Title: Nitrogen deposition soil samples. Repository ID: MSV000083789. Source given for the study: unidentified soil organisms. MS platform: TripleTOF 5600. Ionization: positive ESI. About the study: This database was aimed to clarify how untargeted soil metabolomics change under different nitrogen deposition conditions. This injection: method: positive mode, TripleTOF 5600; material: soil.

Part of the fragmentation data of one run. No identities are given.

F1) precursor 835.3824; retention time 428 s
BEGIN PEAKS
69.034:43.4
155.069:100.0
241.103:83.2
259.119:36.9
280.256:19.2
296.263:17.6
318.240:27.3
327.142:48.4
345.152:28.4
383.133:20.0
413.188:15.6
505.346:22.9
603.266:18.8
761.237:21.1
761.265:28.1
779.289:35.6
789.192:43.0
803.263:65.1
817.268:21.9
817.328:51.0
818.559:14.6
835.389:14.7
END PEAKS

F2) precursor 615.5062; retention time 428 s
BEGIN PEAKS
318.241:100.0
319.245:14.2
320.254:12.9
END PEAKS

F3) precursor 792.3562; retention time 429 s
BEGIN PEAKS
69.035:22.8
155.068:26.4
241.104:42.6
296.259:17.2
318.226:8.9
318.240:53.4
353.130:9.4
353.141:54.0
354.138:39.9
367.138:19.1
368.139:28.7
379.151:9.7
431.190:23.3
449.185:21.2
495.306:100.0
497.192:72.4
517.223:22.7
625.395:43.7
625.447:25.0
732.283:33.8
736.242:54.2
775.323:13.9
END PEAKS

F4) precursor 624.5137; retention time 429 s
BEGIN PEAKS
81.071:2.6
233.187:4.5
245.223:27.4
263.231:7.1
280.263:68.1
296.258:100.0
298.264:5.0
END PEAKS

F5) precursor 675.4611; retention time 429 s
BEGIN PEAKS
320.246:4.2
334.204:38.4
379.121:9.1
380.214:100.0
629.436:35.3
657.445:18.0
END PEAKS

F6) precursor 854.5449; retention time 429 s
BEGIN PEAKS
193.086:22.8
278.241:5.5
279.232:20.1
291.121:5.6
296.259:100.0
351.122:8.2
457.233:2.3
557.258:5.2
558.268:10.3
559.273:10.3
559.337:10.3
647.241:11.1
705.260:24.6
705.274:7.3
837.318:12.6
837.365:9.5
838.360:6.3
END PEAKS

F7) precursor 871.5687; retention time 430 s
BEGIN PEAKS
161.062:3.6
193.087:11.4
278.236:2.0
279.233:20.5
291.098:2.8
296.255:100.0
323.121:2.9
425.186:5.8
425.209:5.0
457.216:3.0
END PEAKS

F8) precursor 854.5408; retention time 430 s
BEGIN PEAKS
193.086:13.6
261.219:7.1
278.248:5.9
279.231:29.6
279.261:4.6
291.105:14.4
296.259:100.0
318.235:6.8
323.126:5.4
367.122:4.2
457.233:9.9
521.357:3.7
557.245:10.3
559.247:6.5
781.246:6.1
805.313:3.1
805.335:5.4
819.294:3.1
819.328:4.7
819.359:9.4
837.352:6.3
838.348:3.2
END PEAKS

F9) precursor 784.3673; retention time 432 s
BEGIN PEAKS
167.071:22.4
251.128:16.8
313.099:10.3
345.127:9.0
449.158:18.4
505.203:10.9
581.361:9.3
611.205:10.7
666.244:10.0
667.231:12.4
667.260:67.1
679.250:57.7
699.281:23.0
711.229:15.5
711.276:100.0
735.285:36.6
735.311:52.1
735.336:27.5
767.247:10.7
767.309:38.6
767.343:49.2
767.371:26.6
END PEAKS

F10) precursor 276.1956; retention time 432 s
BEGIN PEAKS
55.057:3.8
69.072:6.8
70.031:4.9
82.031:11.1
83.090:3.1
93.074:2.7
94.029:2.7
96.046:5.1
120.043:8.3
123.079:4.6
124.039:100.0
133.050:3.2
136.039:3.3
138.053:31.3
150.055:5.9
152.069:11.4
164.069:7.0
166.087:21.1
180.100:3.7
192.103:13.7
206.119:7.5
276.195:91.4
END PEAKS

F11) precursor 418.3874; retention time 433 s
BEGIN PEAKS
46.069:2.5
55.058:1.3
70.068:3.5
83.090:1.6
101.060:3.6
122.096:1.3
129.050:2.1
133.071:3.5
145.065:0.7
146.118:0.7
161.100:3.1
183.097:2.4
197.083:3.4
201.111:7.7
201.126:2.6
255.164:2.9
312.327:18.1
356.349:31.8
400.366:3.6
401.208:3.6
418.388:100.0
END PEAKS

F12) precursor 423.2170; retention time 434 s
BEGIN PEAKS
69.071:8.2
107.050:11.2
133.065:15.3
135.045:13.9
173.100:9.7
175.112:51.8
177.056:8.9
189.089:17.5
193.050:25.9
205.051:13.0
247.095:11.9
287.095:10.0
299.056:12.7
299.089:7.7
311.061:13.9
321.120:8.8
349.101:8.3
355.121:12.0
355.160:10.6
367.129:26.8
367.159:30.5
423.211:100.0
END PEAKS

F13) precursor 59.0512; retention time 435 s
BEGIN PEAKS
41.042:10.3
42.015:9.9
43.021:100.0
44.029:2.9
59.051:18.1
END PEAKS

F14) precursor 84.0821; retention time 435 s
BEGIN PEAKS
41.042:25.7
41.912:4.6
42.038:100.0
43.058:24.1
57.937:6.6
68.052:2.1
END PEAKS

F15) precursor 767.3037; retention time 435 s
BEGIN PEAKS
181.083:28.2
315.082:30.2
315.118:20.2
327.086:29.4
341.099:43.5
343.080:19.5
343.123:69.2
367.111:21.8
369.131:77.6
395.125:35.5
397.128:37.1
643.194:28.8
655.181:89.2
693.247:36.5
711.217:74.1
711.244:100.0
711.272:32.5
719.269:21.8
735.296:19.8
749.288:26.7
750.266:26.7
767.312:73.8
END PEAKS

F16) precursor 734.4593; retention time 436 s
BEGIN PEAKS
127.112:3.5
169.120:2.2
177.127:2.9
205.125:3.9
233.219:4.7
243.213:2.0
261.218:5.0
279.232:31.8
296.258:100.0
371.150:4.9
383.148:10.3
384.143:2.0
439.209:38.6
678.210:2.0
679.214:7.1
717.318:9.0
END PEAKS

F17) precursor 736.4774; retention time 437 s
BEGIN PEAKS
203.105:5.3
205.122:7.4
233.080:3.1
263.237:2.6
280.263:10.5
281.249:3.0
296.257:6.1
297.260:3.9
298.273:11.4
351.124:5.0
371.151:6.4
383.149:19.7
439.210:100.0
440.217:3.3
680.222:5.2
681.230:6.3
END PEAKS

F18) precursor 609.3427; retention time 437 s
BEGIN PEAKS
127.110:0.8
156.101:0.7
163.076:0.5
169.119:0.5
177.127:1.6
233.229:0.9
243.211:0.6
277.220:1.0
279.231:1.8
279.243:1.6
280.229:1.5
280.263:1.1
295.234:1.4
296.232:0.6
296.261:15.2
297.264:10.3
314.297:0.7
355.074:1.2
609.341:100.0
END PEAKS

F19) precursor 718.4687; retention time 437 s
BEGIN PEAKS
205.124:22.0
206.125:4.7
280.270:11.0
296.255:6.4
371.157:12.3
383.136:8.1
383.154:25.3
384.328:8.1
401.350:8.7
439.211:100.0
440.209:5.2
440.233:6.0
521.303:7.5
522.291:15.0
609.307:7.1
609.340:15.7
663.188:4.8
663.201:4.8
665.569:5.3
665.602:18.6
701.602:6.5
718.467:9.9
END PEAKS

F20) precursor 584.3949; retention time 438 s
BEGIN PEAKS
81.070:4.9
271.239:5.9
279.234:2.0
281.268:6.0
284.189:100.0
291.271:6.1
296.258:12.4
297.266:4.1
301.221:8.3
311.258:2.1
318.238:20.3
320.255:12.9
416.212:29.4
524.157:2.7
530.422:5.5
531.382:5.5
584.402:5.8
END PEAKS

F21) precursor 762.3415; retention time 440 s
BEGIN PEAKS
173.080:43.0
298.049:9.0
324.286:9.4
353.128:19.7
365.138:35.0
373.166:10.1
393.139:20.8
394.141:31.2
395.112:67.6
452.091:22.2
467.314:42.4
542.195:18.3
652.290:46.8
679.385:13.6
703.257:20.8
703.290:13.9
727.484:21.2
744.225:28.6
744.511:14.3
745.375:100.0
745.471:28.6
762.338:18.1
END PEAKS

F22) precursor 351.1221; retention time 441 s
BEGIN PEAKS
77.037:0.8
95.084:6.3
137.059:1.0
265.037:2.8
293.083:3.0
295.064:24.5
304.068:3.0
321.079:14.7
351.122:100.0
END PEAKS

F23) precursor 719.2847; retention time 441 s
BEGIN PEAKS
351.129:3.9
353.156:4.6
365.131:3.6
367.121:10.7
379.117:6.2
379.155:10.9
455.081:3.2
511.171:3.4
595.113:5.5
607.115:13.8
633.193:3.8
645.177:4.7
651.193:7.2
663.195:14.9
663.231:5.7
663.244:2.9
666.593:2.9
666.614:3.9
701.221:7.9
701.259:3.0
701.286:3.0
719.278:100.0
END PEAKS

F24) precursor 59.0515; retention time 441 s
BEGIN PEAKS
41.042:3.5
42.013:11.2
43.021:100.0
53.005:9.4
59.050:3.7
END PEAKS

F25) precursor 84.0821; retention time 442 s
BEGIN PEAKS
40.019:3.0
41.041:19.1
41.049:3.2
42.037:100.0
43.058:7.8
54.015:3.5
57.934:9.3
END PEAKS

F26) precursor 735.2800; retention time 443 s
BEGIN PEAKS
167.071:3.7
235.097:5.0
235.136:3.7
296.264:4.5
297.256:5.6
341.098:6.0
365.099:5.8
367.146:9.3
383.132:4.4
439.214:7.7
440.214:6.0
503.160:3.6
513.150:6.4
527.190:6.5
569.181:3.9
661.214:15.6
667.212:8.9
667.235:11.0
679.215:73.6
707.263:5.4
717.264:19.6
735.280:100.0
END PEAKS

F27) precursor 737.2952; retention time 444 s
BEGIN PEAKS
151.079:10.6
179.072:11.1
181.048:11.2
233.081:64.0
235.099:46.6
255.063:12.7
280.263:26.6
281.268:17.2
298.271:28.5
299.277:25.7
383.144:24.7
384.141:11.6
439.212:42.0
440.216:32.6
447.153:12.6
475.137:20.3
613.175:22.2
625.174:37.2
663.215:14.5
669.216:23.3
681.215:60.1
681.243:100.0
END PEAKS

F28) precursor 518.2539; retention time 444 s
BEGIN PEAKS
80.050:100.0
121.064:3.8
149.057:2.2
151.038:4.5
151.074:24.5
177.054:4.6
179.041:2.2
203.104:16.6
205.121:9.3
219.065:9.7
233.081:26.8
327.082:3.5
355.154:2.1
371.160:4.1
383.150:77.7
439.204:62.5
END PEAKS

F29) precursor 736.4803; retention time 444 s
BEGIN PEAKS
81.070:3.9
151.075:8.2
184.171:6.6
198.184:6.6
203.109:6.8
205.120:4.2
207.173:4.2
214.178:4.3
233.081:13.3
235.095:4.3
245.226:8.8
263.236:25.2
280.264:59.9
281.246:20.1
298.277:100.0
299.275:6.3
383.149:44.8
439.209:67.7
440.208:6.5
680.194:4.3
681.223:17.8
736.470:10.1
END PEAKS

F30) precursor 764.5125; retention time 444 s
BEGIN PEAKS
151.074:4.8
179.182:2.3
203.106:7.5
205.123:6.0
212.204:2.3
233.079:7.2
273.257:9.8
291.270:19.1
298.274:2.7
308.295:100.0
341.112:2.1
383.148:49.4
393.115:6.1
439.213:64.9
440.202:2.4
END PEAKS

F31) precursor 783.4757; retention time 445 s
BEGIN PEAKS
93.067:16.0
172.132:25.0
233.080:36.3
273.258:35.4
308.293:37.5
309.287:85.7
310.298:33.5
328.256:28.0
330.171:13.0
344.317:13.2
345.197:30.9
345.314:35.3
383.148:100.0
384.142:27.9
384.160:23.3
385.158:14.0
395.147:18.9
439.216:92.1
440.215:79.8
667.226:30.7
735.251:38.6
735.282:83.8
END PEAKS

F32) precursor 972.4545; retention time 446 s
BEGIN PEAKS
269.073:2.0
295.098:2.1
383.148:10.0
439.212:30.0
447.136:2.6
447.150:3.2
448.147:3.2
449.143:2.6
449.161:14.0
461.155:14.2
461.178:5.1
517.220:100.0
534.315:2.3
926.283:3.0
926.329:2.3
955.566:3.9
955.617:2.3
END PEAKS

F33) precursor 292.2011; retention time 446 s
BEGIN PEAKS
55.057:4.2
69.072:10.2
79.055:4.6
81.031:3.6
95.037:2.2
108.042:3.0
122.026:10.1
123.030:7.6
136.039:7.6
140.033:100.0
148.040:4.5
154.049:29.5
162.052:5.8
168.064:7.3
176.073:3.8
180.064:8.4
182.078:6.9
208.093:4.9
222.111:6.8
END PEAKS

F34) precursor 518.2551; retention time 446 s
BEGIN PEAKS
80.050:100.0
121.061:2.5
151.036:6.1
151.074:17.5
177.053:5.8
191.035:2.1
203.106:13.5
205.120:8.7
207.102:2.7
217.089:2.2
219.072:5.9
233.081:23.4
269.085:2.5
270.080:5.6
353.147:5.4
383.148:81.8
439.211:55.8
439.238:2.0
462.159:5.7
END PEAKS

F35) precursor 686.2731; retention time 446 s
BEGIN PEAKS
80.048:8.0
107.083:3.1
121.067:13.1
133.101:10.3
137.059:10.5
151.075:7.3
203.101:36.2
233.086:84.1
247.095:4.7
357.051:22.6
383.142:52.4
384.141:17.6
395.053:17.8
439.204:100.0
441.069:6.3
461.176:12.8
461.196:95.5
495.130:19.9
495.150:66.5
633.380:15.0
END PEAKS

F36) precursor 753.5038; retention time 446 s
BEGIN PEAKS
170.152:2.5
175.145:2.6
184.172:5.6
198.182:2.9
200.163:4.4
203.102:4.3
205.122:3.0
245.225:7.8
263.236:13.5
279.232:4.4
280.229:3.4
280.263:42.7
281.243:10.5
295.242:2.9
296.254:4.8
297.247:4.4
298.274:100.0
299.273:2.3
383.147:17.4
384.150:9.2
439.211:34.2
440.213:7.4
END PEAKS

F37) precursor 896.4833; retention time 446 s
BEGIN PEAKS
151.075:2.4
203.105:2.7
233.079:3.4
383.150:14.8
384.151:26.4
385.156:13.0
439.212:32.4
440.215:100.0
441.217:46.1
END PEAKS

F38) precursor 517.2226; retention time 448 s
BEGIN PEAKS
137.058:7.2
145.066:12.6
167.071:46.4
181.082:8.9
193.082:11.9
205.065:9.5
235.132:14.6
238.105:39.5
251.109:18.0
269.081:100.0
281.082:10.3
292.193:19.5
294.090:6.5
295.086:9.8
295.101:7.3
297.120:6.5
301.143:7.4
447.144:10.0
448.148:22.1
449.144:21.1
449.169:34.2
461.160:69.3
END PEAKS

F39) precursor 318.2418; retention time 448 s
BEGIN PEAKS
216.155:4.5
318.239:100.0
END PEAKS

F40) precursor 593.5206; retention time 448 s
BEGIN PEAKS
69.071:2.8
95.086:3.2
105.070:4.5
109.104:3.5
121.101:7.3
135.118:3.8
167.145:5.7
233.233:16.9
243.206:3.4
245.225:5.2
263.233:3.6
279.231:13.8
280.260:37.0
296.257:100.0
297.260:5.7
298.274:19.9
298.283:5.7
END PEAKS

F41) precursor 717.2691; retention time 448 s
BEGIN PEAKS
293.055:2.8
308.080:3.1
320.071:6.3
325.137:4.2
332.110:5.9
339.130:4.3
348.103:5.8
351.124:6.6
353.137:3.6
363.122:45.8
364.136:27.2
365.126:4.5
365.141:5.9
377.134:2.3
377.154:2.6
378.149:100.0
661.193:2.3
661.224:6.8
END PEAKS

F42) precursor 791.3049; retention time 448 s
BEGIN PEAKS
313.059:12.3
339.053:12.8
339.131:12.8
353.151:42.5
365.099:23.3
367.118:28.4
367.144:33.1
378.155:20.3
383.157:10.2
397.128:10.4
423.178:10.7
425.206:25.1
451.169:18.4
451.189:47.8
461.176:22.4
517.160:15.8
583.210:37.8
679.195:11.3
723.245:42.1
735.234:52.0
773.342:19.4
791.310:100.0
END PEAKS

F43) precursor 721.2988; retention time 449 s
BEGIN PEAKS
285.073:5.1
299.092:4.5
311.054:14.6
313.072:3.7
325.079:3.2
351.125:4.6
367.119:18.0
381.133:18.8
395.177:6.0
445.126:4.3
485.162:5.9
513.172:8.2
543.198:3.9
597.174:6.6
611.227:5.0
652.221:4.5
653.224:12.7
653.256:4.1
665.194:14.7
665.233:42.4
665.326:3.3
721.290:100.0
END PEAKS

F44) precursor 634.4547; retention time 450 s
BEGIN PEAKS
133.088:9.8
177.109:4.2
279.252:7.1
291.220:3.6
297.249:27.4
309.190:7.4
327.254:7.7
491.277:42.3
617.428:100.0
634.459:95.8
END PEAKS

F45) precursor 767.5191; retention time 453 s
BEGIN PEAKS
133.085:2.6
156.140:4.1
163.151:3.8
165.165:2.5
170.152:2.2
172.132:5.7
245.223:11.9
247.102:5.5
263.239:15.5
279.241:4.0
280.237:6.9
280.264:44.0
281.247:19.8
297.234:4.2
297.253:4.2
298.275:100.0
397.153:22.7
398.163:9.8
453.203:5.4
453.227:35.3
454.226:20.1
735.271:3.1
END PEAKS

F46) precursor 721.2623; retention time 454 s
BEGIN PEAKS
196.130:5.1
221.117:11.8
233.118:10.1
311.061:9.4
313.073:7.0
325.070:7.8
351.130:9.3
355.158:5.6
365.099:15.2
367.112:8.2
367.131:7.6
381.135:5.8
396.185:5.3
445.124:7.0
473.170:7.2
486.165:5.8
513.193:4.5
597.165:8.1
652.233:23.7
653.243:17.9
665.228:100.0
689.232:13.2
END PEAKS

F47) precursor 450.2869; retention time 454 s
BEGIN PEAKS
91.053:4.9
95.084:10.0
105.075:31.6
107.049:44.3
109.065:10.7
117.073:14.8
121.062:3.8
133.064:100.0
135.081:19.9
145.064:24.7
147.079:68.3
165.096:13.2
181.091:68.8
223.134:5.1
265.179:5.6
391.192:13.5
433.278:28.5
END PEAKS

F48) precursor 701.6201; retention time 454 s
BEGIN PEAKS
105.071:4.7
131.083:3.5
145.099:3.7
298.277:10.6
325.293:5.5
355.292:3.9
384.329:38.0
385.319:2.0
401.348:31.8
401.368:6.2
404.244:6.2
665.594:76.4
665.632:26.3
676.399:5.3
676.423:2.7
683.599:14.7
701.626:100.0
END PEAKS

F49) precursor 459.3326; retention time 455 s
BEGIN PEAKS
107.092:6.2
109.109:4.2
113.025:26.9
133.100:10.4
139.071:5.9
159.119:6.9
167.069:82.6
175.144:4.0
179.144:2.7
189.166:5.5
195.103:16.6
201.173:7.1
203.141:14.1
341.206:5.5
423.297:34.9
424.353:2.1
441.300:100.0
END PEAKS

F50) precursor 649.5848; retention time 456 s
BEGIN PEAKS
81.073:6.7
109.099:3.9
149.019:2.0
189.161:2.3
289.252:4.2
307.259:25.2
308.271:5.8
320.261:8.8
324.288:100.0
325.294:3.0
351.155:9.2
352.248:3.1
END PEAKS

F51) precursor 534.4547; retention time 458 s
BEGIN PEAKS
88.076:1.1
91.058:0.7
107.053:1.1
173.080:3.4
219.174:14.9
256.261:28.2
274.280:3.2
534.454:100.0
END PEAKS

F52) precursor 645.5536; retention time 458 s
BEGIN PEAKS
319.216:2.9
319.262:7.5
320.254:100.0
346.262:4.6
347.255:2.6
347.275:7.7
348.212:15.6
348.287:94.8
349.287:10.9
551.319:4.8
558.310:3.9
END PEAKS

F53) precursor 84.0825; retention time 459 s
BEGIN PEAKS
41.041:23.5
42.037:100.0
43.057:12.0
53.005:5.2
57.936:4.3
END PEAKS

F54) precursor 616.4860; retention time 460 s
BEGIN PEAKS
89.062:2.7
133.102:2.2
318.251:3.5
319.223:38.0
320.215:4.3
320.227:16.2
320.253:100.0
346.274:19.3
599.449:8.9
616.486:2.4
END PEAKS

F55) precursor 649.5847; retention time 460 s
BEGIN PEAKS
83.089:3.1
95.088:2.9
109.099:2.6
141.121:3.5
261.254:2.4
289.191:3.3
289.252:4.6
307.180:2.6
307.259:35.2
308.193:9.5
308.226:5.2
320.268:13.3
324.290:100.0
325.291:8.9
351.150:5.5
353.266:4.6
END PEAKS

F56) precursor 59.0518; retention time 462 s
BEGIN PEAKS
41.046:4.1
42.013:12.0
43.020:100.0
44.029:5.3
51.999:3.1
59.052:3.3
END PEAKS

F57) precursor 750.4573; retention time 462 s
BEGIN PEAKS
183.137:3.8
203.107:6.4
205.083:4.1
279.231:18.0
297.244:19.3
381.132:24.0
437.195:100.0
438.206:3.7
499.339:3.5
639.200:2.1
END PEAKS

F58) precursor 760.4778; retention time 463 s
BEGIN PEAKS
95.087:2.5
203.112:5.7
205.088:4.2
279.265:3.6
307.262:25.7
307.286:2.5
323.131:4.0
324.289:100.0
369.137:3.8
381.136:12.0
437.164:3.0
437.200:11.0
437.251:2.3
460.175:3.1
724.580:2.9
742.304:4.0
END PEAKS

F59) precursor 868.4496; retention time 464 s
BEGIN PEAKS
193.087:4.2
291.109:2.2
301.093:3.5
319.095:24.0
321.115:3.0
323.123:6.5
351.123:100.0
415.226:2.3
421.160:14.0
425.198:4.6
432.325:2.7
437.185:4.3
453.192:61.0
535.273:2.1
571.323:33.6
572.330:35.0
583.216:4.2
717.328:10.7
749.345:17.7
815.519:5.8
833.610:2.1
868.450:8.6
END PEAKS

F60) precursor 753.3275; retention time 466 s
BEGIN PEAKS
165.054:10.2
221.118:100.0
235.135:8.7
313.069:16.1
365.136:8.7
367.159:30.5
368.159:17.5
381.129:13.3
437.195:29.7
438.208:11.9
477.154:64.4
629.156:22.8
650.499:54.9
665.211:11.7
679.194:14.8
680.233:8.9
697.205:18.0
697.282:19.5
717.264:9.1
721.273:21.4
721.305:63.7
753.330:9.4
END PEAKS

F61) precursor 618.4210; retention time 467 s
BEGIN PEAKS
86.092:10.3
89.061:31.5
184.070:60.4
205.107:31.9
383.239:65.3
401.216:66.8
451.403:47.3
505.444:100.0
583.348:40.3
END PEAKS

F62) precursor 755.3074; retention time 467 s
BEGIN PEAKS
179.077:22.5
319.214:38.5
319.235:34.3
329.103:43.3
341.105:57.3
343.108:31.1
359.152:50.0
367.145:48.2
368.151:46.0
397.164:100.0
451.140:38.0
516.214:21.8
614.194:41.6
668.217:24.8
671.240:55.9
681.245:28.1
682.269:100.0
682.313:18.8
699.239:82.1
699.261:91.7
738.257:26.0
738.319:71.7
END PEAKS

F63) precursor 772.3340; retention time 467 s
BEGIN PEAKS
207.100:10.8
221.117:25.0
247.092:7.8
297.242:8.6
309.255:6.6
329.104:29.4
341.104:39.0
353.135:2.3
357.133:33.0
397.155:32.2
397.172:14.9
451.135:27.7
615.196:12.4
671.247:53.3
699.215:55.9
699.242:100.0
737.463:6.8
755.315:10.3
END PEAKS
